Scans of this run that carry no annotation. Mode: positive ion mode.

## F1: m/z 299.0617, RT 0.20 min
mass_to_charge: [62.034, 87.117, 90.098, 99.070, 135.041, 176.975, 187.186, 199.779, 251.956, 266.051, 283.274]
height: [83, 86, 92, 91, 96, 88, 91, 100, 86, 81, 93]

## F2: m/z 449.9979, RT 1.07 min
mass_to_charge: [59.060, 188.070, 193.056, 220.042, 221.050, 264.031, 265.039, 432.137, 449.998]
height: [18, 6, 3, 5, 55, 7, 100, 5, 20]

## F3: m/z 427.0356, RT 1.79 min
mass_to_charge: [212.054, 241.117, 244.080, 269.112, 271.128, 283.128, 285.106, 299.122, 300.130, 363.118, 381.133, 391.114, 409.122, 427.035]
height: [4, 4, 5, 77, 33, 3, 6, 14, 6, 5, 3, 3, 7, 100]

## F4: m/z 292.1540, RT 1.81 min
mass_to_charge: [96.081, 221.092, 232.097, 246.073, 246.113, 248.092, 248.129, 264.125, 274.073, 274.104, 274.143, 275.105, 292.155]
height: [1, 1, 1, 1, 1, 1, 1, 1, 1, 4, 5, 1, 100]

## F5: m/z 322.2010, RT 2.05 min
mass_to_charge: [276.084, 276.121, 277.118, 304.081, 304.119, 305.114, 322.200]
height: [1, 1, 1, 2, 3, 1, 100]

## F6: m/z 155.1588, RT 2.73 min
mass_to_charge: [91.054, 92.060, 121.097, 155.158]
height: [16, 28, 75, 100]

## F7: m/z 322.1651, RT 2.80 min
mass_to_charge: [181.096, 189.102, 206.128, 258.111, 262.106, 276.086, 276.121, 286.105, 294.134, 304.082, 304.119, 304.159, 304.191, 322.165]
height: [1, 1, 1, 1, 2, 1, 2, 1, 1, 1, 4, 2, 1, 100]

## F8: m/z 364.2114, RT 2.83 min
mass_to_charge: [300.121, 318.097, 318.133, 328.119, 332.184, 336.143, 346.085, 346.129, 346.166, 347.120, 347.158, 364.210]
height: [1, 1, 1, 1, 2, 1, 1, 3, 1, 1, 1, 100]

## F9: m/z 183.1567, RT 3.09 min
mass_to_charge: [155.085, 165.146, 183.157]
height: [4, 100, 7]

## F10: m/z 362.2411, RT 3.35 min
mass_to_charge: [345.142, 362.240]
height: [1, 100]

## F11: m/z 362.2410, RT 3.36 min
mass_to_charge: [361.139, 361.177, 361.218, 362.159, 362.196, 362.238]
height: [1, 3, 4, 3, 16, 100]

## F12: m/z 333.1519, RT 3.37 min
mass_to_charge: [316.191, 333.151]
height: [1, 100]

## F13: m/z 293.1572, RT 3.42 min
mass_to_charge: [105.033, 171.120, 172.124, 275.146, 293.157]
height: [4, 93, 7, 5, 100]

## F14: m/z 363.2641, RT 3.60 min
mass_to_charge: [346.128, 363.263]
height: [1, 100]

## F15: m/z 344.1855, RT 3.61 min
mass_to_charge: [60.080, 148.112, 149.115, 158.072, 159.080, 160.088, 200.973, 204.078, 205.081, 216.967, 238.988, 284.994, 285.997, 344.185]
height: [1, 22, 2, 13, 6, 3, 2, 9, 1, 2, 3, 18, 2, 100]

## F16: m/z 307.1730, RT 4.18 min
mass_to_charge: [185.136, 186.139, 307.172]
height: [100, 8, 70]

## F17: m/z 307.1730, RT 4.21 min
mass_to_charge: [185.136, 186.139, 307.173]
height: [100, 8, 76]

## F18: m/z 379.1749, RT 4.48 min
mass_to_charge: [273.110, 273.147, 287.127, 297.111, 297.148, 315.126, 315.154, 319.156, 333.133, 333.171, 343.154, 361.124, 361.170, 379.178]
height: [12, 10, 13, 10, 15, 19, 21, 13, 24, 13, 18, 30, 27, 100]

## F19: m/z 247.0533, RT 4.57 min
mass_to_charge: [173.095, 173.131, 187.074, 187.111, 201.090, 201.127, 205.121, 219.059, 219.138, 227.048, 229.086, 229.119, 241.064, 247.053]
height: [1, 1, 1, 1, 1, 2, 1, 1, 1, 1, 1, 1, 1, 100]

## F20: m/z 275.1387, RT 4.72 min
mass_to_charge: [93.069, 108.080, 136.075, 140.070, 152.070, 201.127, 215.105, 229.120, 230.116, 247.145, 257.126, 257.154, 258.111, 275.139]
height: [2, 3, 29, 2, 14, 2, 2, 4, 2, 7, 3, 2, 6, 100]

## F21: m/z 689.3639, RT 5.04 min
mass_to_charge: [190.122, 191.126, 220.132, 221.136, 248.127, 249.130, 307.164, 533.286, 615.361, 616.365, 617.370, 689.361]
height: [28, 4, 12, 2, 24, 4, 3, 1, 19, 8, 1, 100]

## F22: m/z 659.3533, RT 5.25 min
mass_to_charge: [176.106, 177.110, 206.117, 207.121, 234.112, 235.115, 585.351, 586.354, 587.358, 659.351]
height: [31, 6, 4, 1, 5, 1, 23, 17, 4, 100]

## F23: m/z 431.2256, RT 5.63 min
mass_to_charge: [81.033, 206.067, 207.069, 241.121, 339.158, 367.152, 367.189, 371.147, 385.160, 385.204, 387.175, 395.185, 413.151, 413.201]
height: [46, 100, 67, 48, 73, 56, 84, 56, 78, 60, 59, 54, 86, 87]

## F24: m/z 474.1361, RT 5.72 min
mass_to_charge: [112.927, 127.995, 153.823, 158.013, 171.202, 185.020, 194.872, 272.234, 297.738, 312.213, 420.145, 434.271, 444.965, 456.118]
height: [24, 21, 20, 21, 24, 21, 22, 23, 23, 38, 44, 24, 24, 100]

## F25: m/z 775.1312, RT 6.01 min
mass_to_charge: [343.236, 361.247, 362.255, 363.261, 483.285, 485.299, 489.159, 501.295, 503.309, 519.305, 521.319, 629.203, 647.217, 775.127]
height: [31, 100, 34, 17, 30, 33, 55, 47, 74, 17, 15, 18, 23, 19]

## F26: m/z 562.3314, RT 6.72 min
mass_to_charge: [143.118, 154.123, 156.101, 344.161, 434.208, 452.275, 458.200, 470.285, 488.293, 508.297, 518.223, 526.312, 544.320, 562.331]
height: [1, 1, 6, 1, 1, 1, 1, 3, 16, 1, 1, 6, 19, 100]

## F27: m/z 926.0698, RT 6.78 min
mass_to_charge: [144.101, 184.073, 236.148, 348.200, 360.198, 362.213, 376.229, 400.230, 506.309, 524.319, 526.333, 542.329, 652.223, 670.234]
height: [5, 9, 24, 4, 4, 4, 6, 5, 18, 91, 5, 100, 4, 3]

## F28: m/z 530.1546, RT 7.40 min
mass_to_charge: [214.158, 341.002, 530.152]
height: [100, 71, 41]

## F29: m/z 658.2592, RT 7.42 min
mass_to_charge: [140.106, 222.185, 530.345, 658.257]
height: [100, 4, 17, 40]

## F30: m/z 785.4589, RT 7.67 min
mass_to_charge: [66.983, 92.024, 235.009, 266.056, 310.715, 384.100, 401.886, 542.372, 707.426, 725.431, 726.430, 765.297, 767.433, 785.454]
height: [3, 3, 3, 3, 4, 3, 4, 3, 5, 17, 5, 3, 8, 100]

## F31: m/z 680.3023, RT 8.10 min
mass_to_charge: [156.101, 208.169, 282.205, 310.200, 322.236, 364.076, 438.111, 442.329, 460.340, 478.351, 516.366, 534.377, 552.387, 680.298]
height: [34, 11, 74, 35, 29, 11, 67, 14, 23, 18, 72, 100, 73, 23]

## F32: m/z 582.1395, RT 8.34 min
mass_to_charge: [456.172, 474.209, 510.184, 546.161, 582.141]
height: [4, 8, 42, 100, 15]

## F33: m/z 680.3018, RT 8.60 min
mass_to_charge: [156.101, 184.072, 196.132, 282.205, 310.199, 322.235, 438.111, 460.338, 478.349, 516.366, 534.375, 552.387, 662.284, 680.297]
height: [53, 21, 10, 32, 40, 9, 24, 12, 18, 47, 100, 64, 18, 65]

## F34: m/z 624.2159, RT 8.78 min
mass_to_charge: [104.106, 155.010, 184.073, 236.149, 245.227, 263.235, 270.280, 288.290, 306.281, 337.272, 346.380, 355.285, 367.817, 496.361]
height: [23, 13, 100, 9, 9, 25, 9, 17, 8, 92, 6, 21, 5, 12]

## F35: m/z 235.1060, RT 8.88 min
mass_to_charge: [111.053, 151.039, 152.042, 235.106]
height: [21, 52, 3, 100]

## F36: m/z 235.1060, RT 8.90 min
mass_to_charge: [111.053, 151.039, 235.105]
height: [17, 44, 100]

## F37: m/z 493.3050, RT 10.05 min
mass_to_charge: [457.327, 458.331, 493.303]
height: [100, 21, 33]

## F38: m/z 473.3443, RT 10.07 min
mass_to_charge: [473.282, 473.340]
height: [38, 100]

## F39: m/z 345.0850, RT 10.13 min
mass_to_charge: [95.085, 109.101, 119.086, 125.000, 135.080, 185.133, 223.113, 251.143, 313.215, 317.247, 327.160, 327.230, 330.059, 345.085]
height: [1, 1, 1, 1, 1, 1, 1, 1, 1, 1, 1, 1, 1, 100]

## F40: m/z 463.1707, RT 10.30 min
mass_to_charge: [397.112, 417.137, 422.142, 435.148, 440.153, 458.164, 463.167]
height: [9, 16, 10, 100, 63, 71, 17]

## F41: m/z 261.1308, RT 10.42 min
mass_to_charge: [243.210, 261.130]
height: [1, 100]

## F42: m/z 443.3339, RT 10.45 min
mass_to_charge: [443.207, 443.333]
height: [14, 100]

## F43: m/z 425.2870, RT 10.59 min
mass_to_charge: [81.070, 95.085, 107.086, 109.101, 123.116, 157.101, 211.112, 231.139, 273.220, 327.194, 369.204, 369.241, 407.292, 407.332]
height: [53, 60, 61, 81, 67, 61, 53, 60, 54, 88, 73, 59, 100, 50]

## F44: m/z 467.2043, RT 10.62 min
mass_to_charge: [198.964, 242.953, 311.088, 355.078, 356.081, 467.203]
height: [38, 30, 51, 97, 4, 100]

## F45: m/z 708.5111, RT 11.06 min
mass_to_charge: [227.199, 439.201, 495.264, 496.271, 551.326, 607.388, 663.450]
height: [6, 8, 95, 3, 100, 34, 4]

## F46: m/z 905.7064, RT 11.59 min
mass_to_charge: [93.044, 179.946, 194.985, 199.891, 208.021, 220.217, 421.820, 453.113, 500.667, 532.783, 545.709, 552.113, 800.322, 905.702]
height: [1, 1, 1, 1, 1, 1, 1, 1, 1, 1, 1, 1, 1, 100]

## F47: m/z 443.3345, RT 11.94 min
mass_to_charge: [80.947, 385.177, 403.184, 443.339]
height: [2, 24, 1, 100]

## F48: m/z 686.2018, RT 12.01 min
mass_to_charge: [91.057, 167.055, 225.042, 239.094, 240.094, 241.091, 299.060, 301.058, 355.068, 356.070, 357.067, 359.027, 360.028, 361.025]
height: [39, 36, 25, 49, 15, 20, 24, 16, 23, 15, 33, 81, 49, 100]

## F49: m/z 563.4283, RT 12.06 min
mass_to_charge: [311.145, 312.148, 563.426]
height: [13, 2, 100]

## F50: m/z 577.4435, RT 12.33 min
mass_to_charge: [325.161, 326.164, 405.223, 447.308, 577.442]
height: [13, 1, 1, 1, 100]

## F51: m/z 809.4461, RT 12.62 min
mass_to_charge: [270.984, 273.179, 288.996, 299.196, 329.026, 555.219, 581.235, 809.441]
height: [18, 7, 4, 11, 8, 100, 79, 90]

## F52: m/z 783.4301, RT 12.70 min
mass_to_charge: [270.984, 273.178, 285.242, 286.244, 311.255, 312.260, 329.026, 522.454, 555.218, 783.426]
height: [10, 7, 14, 10, 5, 4, 6, 4, 100, 53]

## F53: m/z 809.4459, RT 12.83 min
mass_to_charge: [270.985, 273.179, 288.994, 299.194, 329.025, 555.218, 581.234, 809.440]
height: [22, 10, 5, 12, 10, 100, 80, 84]

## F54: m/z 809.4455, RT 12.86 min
mass_to_charge: [270.985, 273.180, 288.993, 299.194, 329.025, 555.218, 581.234, 809.442]
height: [20, 12, 4, 11, 11, 100, 77, 75]

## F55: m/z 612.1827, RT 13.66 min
mass_to_charge: [91.057, 167.055, 239.094, 240.094, 241.091, 285.008, 299.061, 300.061, 301.058, 355.068, 356.069, 357.067, 375.077, 420.992]
height: [44, 30, 57, 17, 26, 21, 40, 18, 33, 60, 35, 100, 24, 20]

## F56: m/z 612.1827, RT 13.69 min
mass_to_charge: [91.057, 167.055, 239.094, 240.095, 241.091, 285.008, 299.061, 300.060, 301.058, 355.069, 356.069, 357.067, 375.077, 420.992]
height: [41, 33, 55, 18, 25, 19, 37, 15, 32, 54, 35, 100, 22, 19]

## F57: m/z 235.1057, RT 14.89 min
mass_to_charge: [111.053, 151.038, 161.096, 175.075, 175.112, 179.072, 179.106, 189.090, 189.128, 193.086, 207.053, 217.085, 217.121, 235.106]
height: [16, 47, 3, 3, 4, 2, 6, 4, 4, 2, 5, 4, 4, 100]

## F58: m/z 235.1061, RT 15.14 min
mass_to_charge: [111.053, 151.038, 151.074, 161.095, 175.074, 175.111, 179.106, 189.089, 189.126, 193.121, 207.100, 217.085, 217.122, 235.105]
height: [19, 50, 4, 5, 7, 5, 13, 7, 6, 5, 6, 6, 7, 100]

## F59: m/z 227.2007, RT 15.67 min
mass_to_charge: [55.067, 57.956, 100.111, 114.090, 171.134, 181.082, 199.110, 209.164, 227.199]
height: [1, 1, 9, 2, 1, 1, 3, 16, 100]

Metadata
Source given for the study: environmental samples
Mass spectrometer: LTQ Orbitrap Elite
Preparation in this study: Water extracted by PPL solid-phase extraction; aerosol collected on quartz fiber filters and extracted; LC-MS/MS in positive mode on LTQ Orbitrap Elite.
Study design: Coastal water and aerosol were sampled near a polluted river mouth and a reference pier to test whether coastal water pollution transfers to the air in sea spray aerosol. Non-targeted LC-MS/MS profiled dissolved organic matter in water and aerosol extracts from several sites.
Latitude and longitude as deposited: 32.87 N, 117.26 W
Material: seawater or river water
Method: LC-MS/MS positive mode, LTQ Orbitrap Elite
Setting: pier ocean water
Extract: PPL solid-phase extraction
Dataset: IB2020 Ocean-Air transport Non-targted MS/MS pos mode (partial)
